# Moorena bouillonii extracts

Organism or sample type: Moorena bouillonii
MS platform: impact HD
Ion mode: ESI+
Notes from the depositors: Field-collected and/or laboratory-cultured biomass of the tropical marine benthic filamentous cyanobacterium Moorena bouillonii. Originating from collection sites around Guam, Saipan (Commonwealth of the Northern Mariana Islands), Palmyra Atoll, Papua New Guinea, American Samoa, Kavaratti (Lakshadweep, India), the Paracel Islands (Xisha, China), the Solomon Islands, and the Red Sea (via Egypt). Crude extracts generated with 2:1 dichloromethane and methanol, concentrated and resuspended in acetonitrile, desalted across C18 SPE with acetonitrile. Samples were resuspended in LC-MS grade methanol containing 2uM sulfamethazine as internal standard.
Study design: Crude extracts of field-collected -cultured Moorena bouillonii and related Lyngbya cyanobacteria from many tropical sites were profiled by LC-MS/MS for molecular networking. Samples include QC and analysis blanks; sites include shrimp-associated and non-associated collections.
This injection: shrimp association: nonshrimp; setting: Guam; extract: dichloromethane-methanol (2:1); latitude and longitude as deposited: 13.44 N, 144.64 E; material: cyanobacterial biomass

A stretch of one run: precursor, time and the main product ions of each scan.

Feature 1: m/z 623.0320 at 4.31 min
m=289.932 i=5, m=290.916 i=4, m=291.927 i=4, m=331.945 i=10, m=351.951 i=7, m=353.947 i=4, m=393.964 i=18, m=413.971 i=11, m=415.967 i=11, m=455.983 i=16, m=457.978 i=5, m=475.990 i=18, m=477.986 i=31, m=540.004 i=81, m=541.008 i=8, m=558.015 i=27, m=623.031 i=100

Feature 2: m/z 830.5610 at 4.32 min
m=196.115 i=8, m=196.151 i=4, m=224.148 i=100, m=225.152 i=14, m=337.240 i=67, m=338.243 i=15, m=450.328 i=27, m=451.332 i=8, m=563.415 i=17, m=564.418 i=6, m=676.502 i=12, m=677.505 i=6

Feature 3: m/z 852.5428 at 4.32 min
m=339.255 i=1, m=852.543 i=100

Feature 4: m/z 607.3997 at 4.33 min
m=114.064 i=42, m=142.063 i=100, m=196.115 i=18, m=255.156 i=50, m=340.251 i=34, m=453.338 i=36, m=454.342 i=10, m=485.232 i=10, m=503.241 i=18, m=515.243 i=15, m=521.252 i=12, m=531.237 i=44, m=532.242 i=16, m=549.248 i=25, m=550.255 i=39, m=551.259 i=15, m=559.232 i=41, m=560.236 i=13, m=563.265 i=10, m=577.245 i=18, m=591.260 i=79, m=592.262 i=30

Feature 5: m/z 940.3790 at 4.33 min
m=128.082 i=20, m=156.080 i=58, m=182.098 i=14, m=213.143 i=30, m=243.156 i=12, m=264.111 i=8, m=270.193 i=11, m=281.933 i=19, m=397.300 i=47, m=398.304 i=11, m=432.339 i=6, m=459.019 i=20, m=482.356 i=11, m=498.355 i=7, m=544.074 i=100, m=545.077 i=27, m=546.074 i=8, m=671.176 i=37, m=672.179 i=12, m=795.461 i=8, m=922.368 i=8, m=940.380 i=19

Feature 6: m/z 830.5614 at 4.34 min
m=196.115 i=8, m=196.151 i=5, m=224.148 i=100, m=225.152 i=15, m=337.240 i=65, m=338.242 i=14, m=450.328 i=25, m=451.331 i=7, m=563.415 i=15, m=564.418 i=6, m=676.501 i=10, m=677.505 i=5

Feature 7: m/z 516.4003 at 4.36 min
m=430.324 i=63, m=431.328 i=18, m=432.331 i=3, m=516.400 i=100

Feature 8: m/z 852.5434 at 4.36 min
m=226.165 i=2, m=339.255 i=3, m=340.256 i=1, m=498.352 i=1, m=516.399 i=4, m=517.405 i=1, m=850.425 i=1, m=852.542 i=100

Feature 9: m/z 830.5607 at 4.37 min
m=196.115 i=8, m=196.151 i=5, m=224.148 i=100, m=225.152 i=15, m=337.239 i=67, m=338.243 i=15, m=450.328 i=26, m=451.331 i=7, m=563.415 i=16, m=564.418 i=6, m=676.501 i=11, m=677.505 i=5

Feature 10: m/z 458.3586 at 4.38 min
m=134.072 i=10, m=145.042 i=2, m=147.050 i=4, m=150.068 i=4, m=162.070 i=100, m=163.073 i=12, m=164.086 i=24, m=165.090 i=3, m=176.087 i=2, m=222.132 i=4, m=398.298 i=25, m=399.302 i=6

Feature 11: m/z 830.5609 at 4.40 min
m=196.115 i=9, m=196.151 i=5, m=224.148 i=100, m=225.152 i=15, m=337.240 i=61, m=338.243 i=15, m=450.328 i=24, m=451.332 i=7, m=516.401 i=2, m=563.415 i=14, m=564.418 i=5, m=676.501 i=9, m=677.504 i=4

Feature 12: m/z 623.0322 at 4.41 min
m=289.931 i=5, m=331.945 i=9, m=351.952 i=7, m=353.949 i=5, m=393.964 i=19, m=395.960 i=3, m=413.971 i=11, m=415.967 i=11, m=455.984 i=15, m=457.979 i=6, m=475.990 i=17, m=477.986 i=31, m=478.986 i=4, m=538.256 i=9, m=540.004 i=82, m=541.008 i=10, m=558.015 i=25, m=565.245 i=5, m=623.032 i=100

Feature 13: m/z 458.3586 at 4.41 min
m=134.071 i=7, m=145.042 i=3, m=147.054 i=3, m=150.068 i=4, m=162.070 i=100, m=163.073 i=11, m=164.085 i=24, m=165.089 i=3, m=222.133 i=4, m=370.303 i=2, m=398.298 i=22, m=399.303 i=6

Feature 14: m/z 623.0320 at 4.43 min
m=289.932 i=5, m=331.945 i=9, m=351.952 i=6, m=393.964 i=18, m=413.972 i=11, m=415.968 i=11, m=455.983 i=15, m=457.977 i=5, m=475.990 i=18, m=477.986 i=31, m=478.985 i=4, m=521.253 i=5, m=538.256 i=16, m=539.260 i=5, m=540.005 i=84, m=541.008 i=10, m=558.015 i=27, m=565.245 i=14, m=566.250 i=6, m=581.278 i=4, m=607.255 i=4, m=623.032 i=100

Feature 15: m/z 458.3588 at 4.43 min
m=134.072 i=14, m=135.075 i=2, m=144.058 i=3, m=145.041 i=5, m=147.048 i=4, m=150.069 i=4, m=162.070 i=100, m=163.073 i=12, m=164.085 i=22, m=176.089 i=2, m=222.132 i=3, m=398.299 i=23, m=399.301 i=7

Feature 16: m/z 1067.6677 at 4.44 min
m=144.041 i=1, m=213.107 i=1, m=308.187 i=1, m=340.213 i=1, m=346.190 i=1, m=514.383 i=3, m=515.389 i=2, m=516.305 i=3, m=516.395 i=2, m=517.307 i=2, m=530.321 i=2, m=535.322 i=3, m=536.328 i=2, m=537.336 i=1, m=550.360 i=2, m=551.365 i=1, m=552.361 i=2, m=571.323 i=3, m=572.327 i=1, m=952.602 i=1, m=1065.646 i=1, m=1067.667 i=100

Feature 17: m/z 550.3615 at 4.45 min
m=205.090 i=6, m=206.096 i=2, m=291.169 i=13, m=292.174 i=3, m=426.293 i=11, m=427.294 i=3, m=428.308 i=38, m=429.312 i=11, m=430.318 i=3, m=476.216 i=2, m=512.368 i=25, m=513.370 i=9, m=514.384 i=100, m=515.387 i=33, m=516.391 i=7, m=533.253 i=4, m=550.360 i=3

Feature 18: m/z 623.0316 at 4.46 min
m=289.932 i=6, m=331.945 i=9, m=351.952 i=6, m=353.948 i=4, m=393.964 i=18, m=413.971 i=11, m=415.967 i=11, m=455.984 i=14, m=457.980 i=5, m=475.990 i=17, m=477.985 i=30, m=538.257 i=5, m=540.004 i=78, m=541.006 i=9, m=558.015 i=26, m=565.243 i=4, m=623.032 i=100

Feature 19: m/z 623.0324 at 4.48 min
m=269.924 i=4, m=289.932 i=7, m=291.927 i=3, m=311.937 i=4, m=331.944 i=11, m=351.952 i=8, m=353.948 i=4, m=373.956 i=5, m=393.963 i=22, m=412.181 i=4, m=413.971 i=12, m=415.967 i=12, m=455.983 i=16, m=457.980 i=5, m=475.990 i=19, m=477.985 i=33, m=538.255 i=7, m=540.004 i=90, m=541.007 i=9, m=558.015 i=30, m=565.242 i=5, m=623.032 i=100

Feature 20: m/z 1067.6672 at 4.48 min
m=140.048 i=1, m=142.063 i=1, m=210.132 i=1, m=308.186 i=1, m=340.214 i=1, m=346.191 i=1, m=512.370 i=1, m=514.385 i=1, m=515.385 i=1, m=516.393 i=1, m=530.321 i=1, m=535.321 i=2, m=536.324 i=1, m=548.344 i=1, m=550.359 i=1, m=551.362 i=1, m=552.360 i=1, m=734.493 i=1, m=952.602 i=1, m=1041.698 i=1, m=1065.655 i=1, m=1067.668 i=100

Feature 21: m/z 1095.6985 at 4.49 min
m=326.197 i=1, m=346.191 i=9, m=347.193 i=2, m=512.368 i=4, m=513.374 i=2, m=514.382 i=5, m=515.387 i=2, m=530.379 i=2, m=531.380 i=1, m=535.319 i=1, m=548.346 i=3, m=549.353 i=1, m=550.357 i=4, m=551.366 i=1, m=552.360 i=1, m=566.356 i=5, m=567.359 i=2, m=568.356 i=2, m=569.355 i=1, m=1063.672 i=1, m=1093.681 i=5, m=1095.698 i=100

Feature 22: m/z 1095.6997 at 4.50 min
m=326.197 i=1, m=346.190 i=3, m=498.295 i=2, m=499.296 i=1, m=512.369 i=1, m=513.374 i=1, m=514.385 i=3, m=515.389 i=1, m=528.363 i=1, m=530.378 i=1, m=532.399 i=1, m=535.325 i=1, m=548.346 i=1, m=550.359 i=2, m=551.363 i=1, m=552.357 i=1, m=564.343 i=1, m=566.350 i=1, m=980.629 i=1, m=1063.672 i=1, m=1093.684 i=4, m=1095.698 i=100

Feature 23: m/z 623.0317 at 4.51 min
m=289.932 i=5, m=291.926 i=4, m=331.944 i=8, m=351.951 i=6, m=353.946 i=4, m=393.964 i=16, m=413.971 i=12, m=415.967 i=10, m=455.984 i=16, m=457.979 i=5, m=475.990 i=18, m=477.985 i=32, m=538.255 i=7, m=540.004 i=80, m=541.007 i=8, m=558.015 i=25, m=565.243 i=5, m=623.032 i=100

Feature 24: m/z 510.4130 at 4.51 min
m=81.038 i=4, m=107.057 i=3, m=109.037 i=27, m=110.041 i=3, m=117.043 i=6, m=121.075 i=4, m=135.055 i=7, m=137.036 i=7, m=153.105 i=7, m=169.066 i=3, m=170.133 i=9, m=182.099 i=4, m=245.212 i=3, m=261.244 i=3, m=263.224 i=100, m=264.227 i=23, m=265.231 i=3, m=289.241 i=10, m=290.245 i=4, m=306.268 i=4, m=458.394 i=18, m=459.397 i=6

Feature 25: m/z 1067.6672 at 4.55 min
m=140.047 i=1, m=142.063 i=1, m=292.141 i=1, m=308.185 i=1, m=340.213 i=1, m=498.294 i=9, m=499.296 i=4, m=500.302 i=1, m=512.367 i=1, m=530.322 i=6, m=531.328 i=2, m=556.395 i=1, m=557.392 i=1, m=562.337 i=1, m=564.342 i=1, m=592.369 i=1, m=594.385 i=1, m=734.491 i=1, m=1041.694 i=1, m=1046.690 i=1, m=1065.653 i=1, m=1067.667 i=100

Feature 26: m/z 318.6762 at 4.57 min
m=79.022 i=77, m=91.024 i=66, m=93.040 i=81, m=105.042 i=65, m=107.057 i=75, m=110.998 i=49, m=149.073 i=45, m=152.030 i=39, m=153.038 i=100, m=164.032 i=54, m=165.040 i=59, m=166.047 i=99, m=168.045 i=56, m=174.045 i=81, m=178.047 i=62, m=192.065 i=68, m=206.082 i=99, m=207.080 i=38, m=219.079 i=74, m=230.112 i=80, m=236.113 i=94, m=237.091 i=56

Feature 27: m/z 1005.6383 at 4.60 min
m=498.295 i=100, m=499.298 i=34, m=500.302 i=6, m=530.322 i=33, m=531.325 i=12, m=532.328 i=2

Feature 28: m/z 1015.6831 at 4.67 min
m=117.043 i=10, m=137.036 i=17, m=142.099 i=8, m=156.116 i=13, m=168.080 i=7, m=168.117 i=9, m=169.065 i=25, m=182.098 i=16, m=185.113 i=12, m=200.111 i=8, m=309.210 i=8, m=340.255 i=92, m=341.258 i=21, m=470.357 i=26, m=471.359 i=8, m=476.312 i=12, m=490.330 i=12, m=506.335 i=10, m=508.339 i=100, m=509.342 i=36, m=530.322 i=40, m=531.325 i=13

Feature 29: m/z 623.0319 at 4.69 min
m=274.150 i=3, m=289.931 i=4, m=290.916 i=3, m=331.946 i=8, m=351.951 i=7, m=353.947 i=4, m=393.964 i=19, m=395.960 i=4, m=413.972 i=11, m=415.966 i=11, m=455.213 i=12, m=455.982 i=16, m=457.980 i=5, m=475.990 i=17, m=477.986 i=32, m=478.984 i=3, m=540.004 i=84, m=541.008 i=9, m=558.015 i=27, m=620.334 i=6, m=621.341 i=4, m=623.032 i=100

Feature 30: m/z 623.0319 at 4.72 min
m=274.149 i=4, m=289.932 i=4, m=290.915 i=4, m=331.945 i=8, m=351.952 i=6, m=353.948 i=4, m=393.965 i=17, m=413.972 i=11, m=415.967 i=11, m=455.214 i=15, m=455.983 i=15, m=456.218 i=5, m=457.979 i=5, m=475.990 i=16, m=477.986 i=29, m=478.984 i=4, m=540.004 i=81, m=541.006 i=10, m=558.015 i=25, m=620.336 i=9, m=621.337 i=5, m=623.032 i=100

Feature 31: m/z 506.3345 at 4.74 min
m=137.035 i=2, m=384.281 i=4, m=398.295 i=2, m=412.313 i=41, m=413.316 i=11, m=470.356 i=100, m=471.360 i=29, m=472.363 i=4

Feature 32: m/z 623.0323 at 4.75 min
m=289.931 i=5, m=331.945 i=9, m=351.951 i=6, m=353.946 i=4, m=373.956 i=4, m=393.964 i=18, m=413.971 i=11, m=415.967 i=10, m=455.983 i=15, m=457.979 i=5, m=475.991 i=16, m=477.986 i=31, m=540.004 i=81, m=541.006 i=8, m=558.015 i=27, m=623.031 i=100

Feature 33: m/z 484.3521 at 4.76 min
m=81.038 i=37, m=84.049 i=21, m=93.039 i=15, m=95.056 i=100, m=107.057 i=23, m=109.073 i=73, m=123.091 i=33, m=125.069 i=19, m=135.092 i=24, m=137.072 i=16, m=137.108 i=22, m=142.099 i=19, m=149.109 i=22, m=170.132 i=17, m=193.176 i=98, m=194.180 i=15, m=261.244 i=31, m=289.241 i=32, m=297.223 i=15, m=426.272 i=29, m=430.362 i=62, m=466.339 i=28

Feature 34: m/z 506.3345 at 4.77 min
m=117.044 i=2, m=137.035 i=2, m=182.099 i=2, m=384.281 i=5, m=398.295 i=3, m=412.313 i=43, m=413.316 i=10, m=470.357 i=100, m=471.360 i=28, m=472.363 i=4

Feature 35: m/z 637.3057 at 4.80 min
m=147.094 i=7, m=239.032 i=4, m=295.097 i=2, m=337.015 i=29, m=338.018 i=3, m=393.080 i=36, m=394.083 i=6, m=469.113 i=8, m=469.228 i=5, m=525.178 i=39, m=526.181 i=12, m=551.261 i=7, m=552.269 i=4, m=581.242 i=100, m=582.245 i=35, m=583.247 i=5, m=634.347 i=4, m=635.351 i=2, m=637.305 i=32

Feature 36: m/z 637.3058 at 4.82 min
m=147.094 i=8, m=239.032 i=5, m=288.166 i=5, m=337.015 i=36, m=338.019 i=4, m=393.080 i=36, m=394.084 i=7, m=457.230 i=3, m=469.113 i=9, m=469.231 i=19, m=470.233 i=7, m=471.229 i=3, m=525.178 i=42, m=526.181 i=12, m=551.264 i=5, m=552.268 i=3, m=581.242 i=100, m=582.245 i=35, m=583.248 i=7, m=634.349 i=16, m=635.352 i=8, m=637.305 i=32

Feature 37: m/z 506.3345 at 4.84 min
m=95.056 i=5, m=107.057 i=7, m=109.073 i=5, m=121.074 i=5, m=135.057 i=4, m=135.092 i=5, m=137.034 i=4, m=149.109 i=4, m=162.069 i=11, m=170.133 i=4, m=182.097 i=7, m=190.067 i=8, m=191.161 i=6, m=384.282 i=5, m=398.293 i=5, m=412.312 i=45, m=413.316 i=11, m=467.215 i=5, m=470.357 i=100, m=471.360 i=26, m=472.367 i=8, m=474.350 i=4

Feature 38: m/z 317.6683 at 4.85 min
m=79.022 i=16, m=91.024 i=11, m=93.040 i=16, m=105.041 i=13, m=107.057 i=16, m=110.999 i=10, m=149.073 i=7, m=164.031 i=20, m=165.039 i=12, m=166.047 i=21, m=167.037 i=14, m=173.038 i=16, m=182.044 i=87, m=183.047 i=9, m=194.045 i=32, m=223.074 i=10, m=229.105 i=13, m=235.075 i=21, m=235.106 i=10, m=276.166 i=8, m=288.166 i=100, m=289.170 i=19

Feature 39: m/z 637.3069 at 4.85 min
m=182.044 i=4, m=194.045 i=13, m=276.166 i=2, m=288.166 i=26, m=289.170 i=6, m=337.015 i=9, m=393.080 i=10, m=457.230 i=12, m=458.233 i=4, m=469.231 i=100, m=470.233 i=36, m=471.230 i=14, m=472.231 i=3, m=486.257 i=13, m=487.260 i=4, m=525.179 i=12, m=526.181 i=4, m=581.242 i=29, m=582.245 i=10, m=634.349 i=81, m=635.353 i=42, m=637.307 i=9

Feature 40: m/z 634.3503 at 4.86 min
m=182.044 i=3, m=194.045 i=12, m=276.165 i=2, m=288.166 i=25, m=289.170 i=5, m=337.014 i=5, m=359.171 i=2, m=393.080 i=6, m=457.230 i=12, m=458.233 i=4, m=469.230 i=100, m=470.233 i=33, m=471.230 i=12, m=472.231 i=2, m=486.257 i=13, m=487.261 i=4, m=525.178 i=7, m=581.241 i=19, m=582.245 i=4, m=634.349 i=90

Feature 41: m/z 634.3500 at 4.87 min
m=182.044 i=4, m=194.045 i=12, m=276.166 i=2, m=288.166 i=24, m=289.170 i=5, m=337.015 i=3, m=359.171 i=2, m=393.080 i=4, m=457.230 i=12, m=458.233 i=4, m=469.230 i=100, m=470.234 i=32, m=471.230 i=11, m=472.232 i=2, m=486.257 i=12, m=487.260 i=4, m=525.178 i=5, m=581.242 i=11, m=582.245 i=3, m=634.350 i=84

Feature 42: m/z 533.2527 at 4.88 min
m=341.111 i=3, m=379.165 i=4, m=383.249 i=8, m=410.297 i=9, m=411.300 i=3, m=471.250 i=2, m=486.201 i=2, m=487.245 i=3, m=489.261 i=2, m=496.373 i=19, m=497.376 i=6, m=500.218 i=8, m=501.221 i=4, m=505.257 i=8, m=506.260 i=3, m=515.242 i=90, m=516.245 i=37, m=517.248 i=7, m=517.312 i=7, m=518.231 i=4, m=533.253 i=100

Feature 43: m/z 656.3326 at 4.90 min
m=381.154 i=6, m=382.156 i=1, m=440.139 i=1, m=494.188 i=1, m=656.332 i=100

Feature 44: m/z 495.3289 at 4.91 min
m=81.038 i=23, m=95.056 i=64, m=99.015 i=63, m=107.057 i=29, m=109.073 i=54, m=111.053 i=23, m=121.075 i=64, m=123.054 i=62, m=123.091 i=37, m=133.076 i=25, m=137.108 i=23, m=139.051 i=49, m=141.067 i=26, m=147.094 i=47, m=159.095 i=28, m=161.111 i=33, m=177.107 i=36, m=179.160 i=100, m=203.161 i=26, m=221.137 i=24, m=245.212 i=31, m=263.224 i=81

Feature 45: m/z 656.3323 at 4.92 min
m=381.153 i=6, m=382.157 i=1, m=440.140 i=1, m=494.186 i=1, m=653.297 i=1, m=656.332 i=100

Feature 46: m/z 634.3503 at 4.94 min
m=182.044 i=3, m=194.045 i=13, m=276.166 i=2, m=288.167 i=26, m=289.170 i=5, m=359.171 i=2, m=457.230 i=11, m=458.233 i=4, m=469.230 i=100, m=470.234 i=32, m=471.230 i=11, m=472.230 i=2, m=486.258 i=11, m=487.260 i=3, m=634.350 i=82

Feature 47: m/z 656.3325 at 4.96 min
m=381.154 i=6, m=382.157 i=1, m=440.141 i=1, m=494.189 i=1, m=656.332 i=100

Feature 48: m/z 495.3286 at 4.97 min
m=81.038 i=25, m=95.056 i=69, m=99.015 i=54, m=107.057 i=27, m=109.073 i=50, m=111.053 i=24, m=119.059 i=24, m=121.075 i=62, m=123.054 i=59, m=123.091 i=39, m=133.076 i=26, m=139.051 i=50, m=141.067 i=27, m=147.093 i=45, m=159.095 i=31, m=161.111 i=29, m=177.107 i=42, m=179.160 i=100, m=193.177 i=25, m=221.137 i=27, m=245.212 i=28, m=263.223 i=79

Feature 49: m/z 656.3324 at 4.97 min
m=325.126 i=1, m=381.153 i=6, m=382.157 i=2, m=440.138 i=1, m=494.190 i=1, m=533.211 i=1, m=538.256 i=1, m=539.264 i=1, m=566.247 i=1, m=611.251 i=1, m=653.298 i=2, m=654.301 i=1, m=656.332 i=100

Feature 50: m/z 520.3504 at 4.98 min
m=398.297 i=20, m=399.300 i=5, m=412.313 i=28, m=413.317 i=7, m=484.373 i=100, m=485.376 i=30, m=486.380 i=5

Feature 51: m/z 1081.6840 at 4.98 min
m=320.173 i=1, m=484.373 i=3, m=500.366 i=4, m=501.371 i=1, m=520.349 i=1, m=528.402 i=2, m=529.402 i=1, m=530.322 i=2, m=533.253 i=5, m=534.258 i=2, m=535.268 i=35, m=536.271 i=12, m=536.334 i=2, m=537.275 i=2, m=549.250 i=1, m=564.378 i=1, m=571.231 i=9, m=571.323 i=2, m=572.232 i=3, m=966.623 i=1, m=1079.667 i=3, m=1081.683 i=100

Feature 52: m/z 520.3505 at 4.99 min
m=398.297 i=14, m=399.300 i=4, m=412.313 i=34, m=413.316 i=10, m=484.373 i=100, m=485.376 i=31, m=486.379 i=5

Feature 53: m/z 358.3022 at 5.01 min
m=79.022 i=3, m=95.056 i=2, m=105.041 i=100, m=106.045 i=6, m=121.074 i=3, m=122.070 i=15, m=148.052 i=5, m=204.118 i=2, m=358.303 i=20

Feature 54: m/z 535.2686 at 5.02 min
m=383.249 i=1, m=426.329 i=2, m=433.198 i=2, m=434.242 i=2, m=435.250 i=6, m=436.253 i=2, m=447.214 i=6, m=448.218 i=2, m=461.230 i=1, m=462.236 i=1, m=463.281 i=1, m=500.368 i=29, m=501.372 i=8, m=502.375 i=1, m=506.229 i=3, m=507.273 i=12, m=508.276 i=4, m=515.242 i=3, m=516.245 i=1, m=517.311 i=1, m=533.253 i=6, m=535.269 i=100

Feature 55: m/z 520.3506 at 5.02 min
m=398.297 i=6, m=412.313 i=41, m=413.316 i=12, m=484.373 i=100, m=485.376 i=31, m=486.379 i=5

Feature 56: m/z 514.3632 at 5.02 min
m=81.038 i=25, m=95.056 i=64, m=98.067 i=32, m=107.057 i=13, m=109.073 i=45, m=121.075 i=11, m=123.091 i=27, m=135.092 i=14, m=137.108 i=19, m=149.073 i=13, m=149.109 i=11, m=193.176 i=100, m=194.180 i=15, m=261.244 i=16, m=289.241 i=27, m=386.335 i=52, m=387.339 i=16, m=404.346 i=48, m=405.349 i=12, m=422.313 i=26, m=422.357 i=15, m=440.323 i=15

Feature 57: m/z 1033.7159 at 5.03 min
m=412.313 i=3, m=484.373 i=100, m=485.377 i=32, m=486.379 i=5, m=500.369 i=62, m=501.372 i=17, m=502.375 i=3, m=520.351 i=52, m=521.354 i=16, m=522.349 i=18, m=523.352 i=5, m=530.322 i=7, m=531.326 i=4, m=535.269 i=48, m=536.272 i=18, m=536.346 i=25, m=537.275 i=3, m=537.349 i=7, m=538.344 i=8

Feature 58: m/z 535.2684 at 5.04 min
m=383.249 i=1, m=433.199 i=2, m=434.205 i=1, m=434.242 i=2, m=435.249 i=6, m=436.253 i=2, m=447.214 i=6, m=448.217 i=2, m=461.230 i=1, m=462.236 i=1, m=463.281 i=1, m=500.368 i=23, m=501.372 i=6, m=502.375 i=1, m=506.229 i=3, m=507.273 i=12, m=508.277 i=4, m=515.242 i=1, m=517.258 i=1, m=517.311 i=1, m=533.253 i=2, m=535.269 i=100

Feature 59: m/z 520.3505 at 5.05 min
m=398.297 i=4, m=412.313 i=45, m=413.316 i=12, m=484.373 i=100, m=485.376 i=30, m=486.379 i=4

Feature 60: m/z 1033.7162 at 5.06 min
m=412.314 i=3, m=484.373 i=100, m=485.376 i=30, m=486.379 i=5, m=500.369 i=65, m=501.372 i=20, m=502.375 i=3, m=520.351 i=55, m=521.354 i=17, m=522.349 i=19, m=523.351 i=4, m=530.322 i=7, m=531.326 i=3, m=535.269 i=41, m=536.272 i=15, m=536.346 i=29, m=537.275 i=3, m=537.349 i=9, m=538.344 i=9, m=539.347 i=2

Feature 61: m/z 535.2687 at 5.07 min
m=433.198 i=2, m=434.241 i=2, m=435.249 i=7, m=436.252 i=2, m=447.214 i=6, m=448.217 i=2, m=461.230 i=1, m=462.236 i=1, m=463.281 i=1, m=500.368 i=39, m=501.372 i=11, m=502.374 i=1, m=506.229 i=3, m=507.273 i=12, m=508.276 i=5, m=535.269 i=100

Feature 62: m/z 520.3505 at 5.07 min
m=398.297 i=6, m=412.313 i=40, m=413.316 i=12, m=484.373 i=100, m=485.376 i=30, m=486.379 i=5

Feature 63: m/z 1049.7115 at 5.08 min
m=500.368 i=100, m=501.372 i=31, m=502.375 i=5, m=530.323 i=3, m=531.326 i=3, m=532.346 i=2, m=535.269 i=44, m=536.272 i=16, m=536.346 i=42, m=537.275 i=3, m=537.349 i=14, m=538.344 i=15, m=539.347 i=4
